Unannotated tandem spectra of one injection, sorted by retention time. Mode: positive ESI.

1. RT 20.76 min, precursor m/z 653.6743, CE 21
[82.1101,17], [88.1120,100], [99.9316,15], [126.0818,16], [146.1933,17], [505.2542,16], [529.4944,16], [547.2114,18], [587.3590,17], [653.6776,27]

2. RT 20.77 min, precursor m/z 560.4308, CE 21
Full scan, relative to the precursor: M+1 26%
[69.0363,51], [79.0186,51], [92.9746,50], [118.9037,55], [170.1540,100], [193.1845,53], [241.2301,52], [406.2760,68], [457.3530,51]

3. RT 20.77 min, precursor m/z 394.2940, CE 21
[71.9934,55], [83.1045,56], [91.8791,56], [91.9969,51], [95.0431,51], [151.0278,74], [165.1837,67], [195.1233,53], [209.1175,100], [255.0208,50], [288.3548,54], [394.2970,94]

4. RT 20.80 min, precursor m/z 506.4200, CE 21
[56.9585,77], [60.0229,77], [69.9761,75], [88.1121,89], [116.1070,100], [119.1093,72], [160.8146,83], [165.8461,80], [259.2054,80], [270.8379,69], [335.1946,80]

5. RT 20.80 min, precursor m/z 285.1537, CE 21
[52.9148,7], [72.9896,7], [97.8831,8], [105.9658,8], [116.9662,31], [159.0131,49], [199.0445,9], [201.0602,46], [211.2171,8], [224.2762,9], [230.9072,8], [241.0915,29], [243.1070,76], [285.1541,100]

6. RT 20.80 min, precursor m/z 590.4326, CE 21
[101.9008,12], [102.1277,100], [149.1610,14], [177.1348,12], [590.4291,27]

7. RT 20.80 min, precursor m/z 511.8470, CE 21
[89.0596,90], [102.1275,79], [133.0864,75], [135.1107,76], [210.7507,73], [251.9944,58], [304.9216,73], [307.0544,71], [374.8103,64], [406.7921,100], [463.0370,70], [469.7993,76], [482.7516,72]

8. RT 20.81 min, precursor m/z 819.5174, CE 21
[91.9059,49], [112.8427,58], [156.1751,100], [198.2094,50], [257.9613,58], [497.1695,54], [639.3027,59]

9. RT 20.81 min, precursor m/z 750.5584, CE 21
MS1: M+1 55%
[88.1120,100], [750.5582,56]

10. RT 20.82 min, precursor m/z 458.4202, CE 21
[88.1121,100], [99.9674,61], [224.0294,53], [312.7179,59], [412.1860,66]

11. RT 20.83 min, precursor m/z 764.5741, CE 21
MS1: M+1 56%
[102.1277,100], [764.5740,39]

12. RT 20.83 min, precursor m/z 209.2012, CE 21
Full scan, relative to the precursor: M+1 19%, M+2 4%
[149.0233,4], [167.0339,1], [209.2011,100]

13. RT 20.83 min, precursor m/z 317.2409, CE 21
[81.9644,7], [102.1276,100], [202.0901,11]

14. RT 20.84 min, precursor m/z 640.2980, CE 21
[77.8968,16], [102.1278,100], [135.8691,16], [136.1720,16], [136.8697,16], [136.9982,15], [181.1768,15], [299.3048,16]

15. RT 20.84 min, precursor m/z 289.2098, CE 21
[85.1162,10], [88.1120,100], [107.0372,11], [156.0717,11], [221.9213,13]

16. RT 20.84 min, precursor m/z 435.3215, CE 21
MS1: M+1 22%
[90.9527,36], [123.0177,37], [280.1188,40], [376.1954,37], [435.3243,100]

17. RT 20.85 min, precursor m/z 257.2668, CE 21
[73.0757,1], [90.9023,1], [153.9672,1], [195.0128,4], [196.0048,1], [257.2668,100]

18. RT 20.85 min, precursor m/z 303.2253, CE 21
[88.1120,16], [102.1276,100], [133.1648,7], [179.9198,6]

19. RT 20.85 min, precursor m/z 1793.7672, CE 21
[160.3408,67], [211.8256,69], [286.6945,80], [310.1089,73], [310.7894,68], [333.0142,78], [445.0870,69], [1442.4796,73], [1586.0706,100]

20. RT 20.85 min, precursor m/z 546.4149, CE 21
[60.0085,45], [101.8991,40], [156.1386,100], [167.9945,40], [229.0813,45], [229.8686,42], [338.0998,43], [526.4505,47], [527.6248,50], [531.3947,48]

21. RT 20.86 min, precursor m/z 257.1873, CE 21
[62.0499,1], [105.1366,1], [128.9741,1], [154.8424,1], [195.0126,3], [196.0054,2], [202.0896,2], [257.1875,100]

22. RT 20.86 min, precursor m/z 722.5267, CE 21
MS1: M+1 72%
[198.0708,3], [255.1189,3], [261.1523,3], [279.0283,3], [489.3571,2], [495.2659,10], [551.3278,24], [590.5400,3], [607.3898,29], [635.3740,3], [637.1724,3], [647.5716,3], [663.4528,33], [722.5271,100]

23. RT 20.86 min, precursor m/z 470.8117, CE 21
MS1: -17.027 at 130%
[80.9482,41], [160.0909,37], [246.1175,37], [280.7373,40], [290.0176,39], [363.7889,100], [408.7881,61], [413.2630,38]

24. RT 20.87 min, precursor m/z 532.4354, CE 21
[64.9581,25], [64.9775,24], [84.9308,22], [90.8860,25], [142.1227,100], [167.8957,25], [241.8232,23], [252.1652,25], [253.7467,32], [349.9281,26], [366.3772,23], [398.0033,20], [398.0440,23], [420.3858,22], [428.7303,23]

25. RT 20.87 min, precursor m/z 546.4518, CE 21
[59.9364,38], [60.9070,41], [99.0872,41], [120.8986,43], [125.8970,44], [156.1384,100], [251.8937,42], [368.0167,41], [480.4361,41]

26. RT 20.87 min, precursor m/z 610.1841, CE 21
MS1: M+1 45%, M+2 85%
[69.0535,9], [95.9327,11], [102.1276,13], [108.1484,14], [149.0451,11], [253.9315,10], [285.0097,10], [299.0633,14], [355.0702,79], [356.0170,12], [358.9473,10], [537.5358,24], [600.7053,10], [610.1838,100]

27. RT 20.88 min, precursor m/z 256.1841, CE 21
[88.0757,1], [125.1073,1], [194.0093,4], [256.1841,100]

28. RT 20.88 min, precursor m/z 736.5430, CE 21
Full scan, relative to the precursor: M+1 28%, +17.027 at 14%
[267.8714,3], [335.6909,2], [431.8919,3], [495.2633,4], [551.3267,7], [607.3899,15], [663.4523,12], [736.5423,100]

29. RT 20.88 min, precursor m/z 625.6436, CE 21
[82.0996,14], [88.1121,100], [90.0684,13], [96.0975,12], [103.9955,18], [107.0934,13], [165.9661,14], [420.0849,13], [450.0950,13], [469.2393,14], [513.2553,25], [536.1722,15], [550.5065,15], [625.6408,47]

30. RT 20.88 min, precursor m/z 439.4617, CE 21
[167.7936,100], [191.9169,82], [293.9870,84], [351.3073,91], [408.7900,93]

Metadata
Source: Homo sapiens; human cytomegalovirus
MS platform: Thermo Orbitrap Exploris 240
Study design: Human foreskin fibroblasts infected with HCMV were treated with the viral DNA synthesis inhibitor phosphonoacetic acid or water vehicle. The study tests whether late viral gene expression is required for the increase in phosphatidylcholine lipids seen in infection.
This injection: material: cultured primary fibroblast cells; method: positive mode, reversed phase C18; time: 72 hours post infection; treatment: HCMV infection with vehicle (water); strain: primary human foreskin fibroblasts (HFF)
Study: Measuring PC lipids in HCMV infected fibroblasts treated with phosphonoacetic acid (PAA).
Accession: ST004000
